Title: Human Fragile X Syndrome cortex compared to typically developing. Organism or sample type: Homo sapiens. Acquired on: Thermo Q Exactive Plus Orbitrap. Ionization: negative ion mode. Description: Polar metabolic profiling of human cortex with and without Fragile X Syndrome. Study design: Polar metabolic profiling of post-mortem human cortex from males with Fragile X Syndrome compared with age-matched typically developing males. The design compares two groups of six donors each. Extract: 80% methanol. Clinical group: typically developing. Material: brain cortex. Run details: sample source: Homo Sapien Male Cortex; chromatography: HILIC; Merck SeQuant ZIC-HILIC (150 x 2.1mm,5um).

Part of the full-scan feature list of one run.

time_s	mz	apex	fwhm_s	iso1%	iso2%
4	122.035	2.8e5	6	-	-
4	146.035	1.2e5	6	-	-
4	162.078	8.4e4	6	-	-
4	225.089	8.1e4	4	-	-
4	108.038	7.9e4	6	-	-
4	158.046	7.8e4	6	-	-
4	228.089	6.1e4	4	-	-
4	230.104	5.2e4	3	-	-
4	241.084	3.9e4	4	-	-
4	229.084	3.7e4	4	-	-
4	252.100	3.4e4	4	-	-
12	144.056	8.1e4	12	-	-
12	133.040	4.6e4	10	-	-
12	149.046	4.2e4	12	-	-
12	225.089	3.6e4	7	-	-
12	200.093	3.2e4	10	-	-
12	191.093	2.9e4	4	-	-
17	121.028	2.1e5	6	-	-
17	115.075	2.0e5	10	-	-
18	116.070	2.2e5	6	-	-
18	150.066	8.9e4	15	-	-
18	350.861	4.6e4	38	-	-
18	176.894	3.5e4	34	-	-
20	131.035	8.0e4	6	-	-
23	88.039	3.1e5	10	-	-
24	201.113	3.2e4	22	-	-
27	117.928	1.3e5	22	-	-
28	161.082	2.8e4	12	-	-
30	116.071	1.9e5	10	-	-
30	92.024	1.2e5	10	-	-
30	131.035	1.2e5	13	-	-
30	150.066	9.1e4	20	-	-
30	136.051	8.3e4	10	-	-
30	108.055	4.6e4	16	-	-
30	125.035	4.3e4	13	-	-
30	119.024	3.2e4	6	-	-
30	124.039	3.0e4	47	-	-
30	133.040	2.9e4	10	-	-
30	162.078	2.8e4	6	-	-
31	115.075	2.1e5	37	-	-
31	144.056	6.3e4	25	-	-
33	135.044	3.2e4	58	-	-
34	189.077	3.5e4	10	-	-
37	121.028	2.1e5	6	-	-
39	128.034	2.8e5	50	-	-
39	114.055	1.9e5	13	-	-
39	213.089	3.7e4	22	-	-
39	225.089	3.5e4	4	-	-
40	143.107	2.2e5	6	-	-
40	119.060	3.2e4	13	-	-
42	118.040	1.1e5	23	-	-
43	145.051	1.9e5	12	-	-
43	171.067	1.2e5	15	-	-
43	134.035	1.2e5	15	-	-
43	131.035	1.1e5	10	-	-
43	157.051	9.6e4	15	-	-
43	186.078	8.6e4	12	-	-
43	133.051	8.1e4	15	-	-
43	122.035	7.0e4	23	-	-
43	175.062	6.5e4	12	-	-
43	138.066	5.9e4	6	-	-
43	189.077	4.6e4	12	-	-
43	149.046	4.5e4	20	-	-
43	146.035	4.2e4	9	-	-
43	160.051	4.0e4	28	-	-
43	165.077	3.4e4	9	-	-
43	187.062	3.4e4	13	-	-
43	173.046	3.3e4	13	-	-
43	111.055	3.2e4	6	-	-
43	152.046	3.2e4	12	-	-
43	161.082	3.0e4	12	-	-
43	184.062	2.8e4	26	-	-
46	90.008	2.1e5	37	-	-
49	162.959	3.3e4	10	-	-
49	140.071	2.8e4	19	-	-
53	228.932	3.4e4	31	-	-
55	131.035	9.3e4	6	-	-
55	210.078	4.0e4	6	-	-
59	173.957	3.2e4	31	-	-
61	132.056	2.5e5	6	-	-
61	121.028	2.4e5	26	-	-
61	131.035	7.2e4	7	-	-
61	216.089	2.9e4	12	-	-
62	143.107	2.3e5	7	-	-
62	148.051	1.2e5	19	-	-
62	124.050	6.5e4	10	-	-
62	162.066	5.9e4	12	-	-
62	138.066	4.7e4	19	-	-
62	111.055	3.5e4	19	-	-
62	123.019	3.4e4	7	-	-
65	110.975	3.4e4	79	-	-
68	132.056	2.4e5	13	-	-
68	116.071	2.3e5	76	-	-
68	198.078	5.6e4	18	-	-
68	133.040	3.3e4	16	-	-
74	154.946	1.1e5	64	-	-
74	162.959	2.9e4	16	-	-
75	88.039	2.9e5	7	-	-
75	125.034	3.6e4	20	-	-
77	128.034	2.3e5	9	6	-
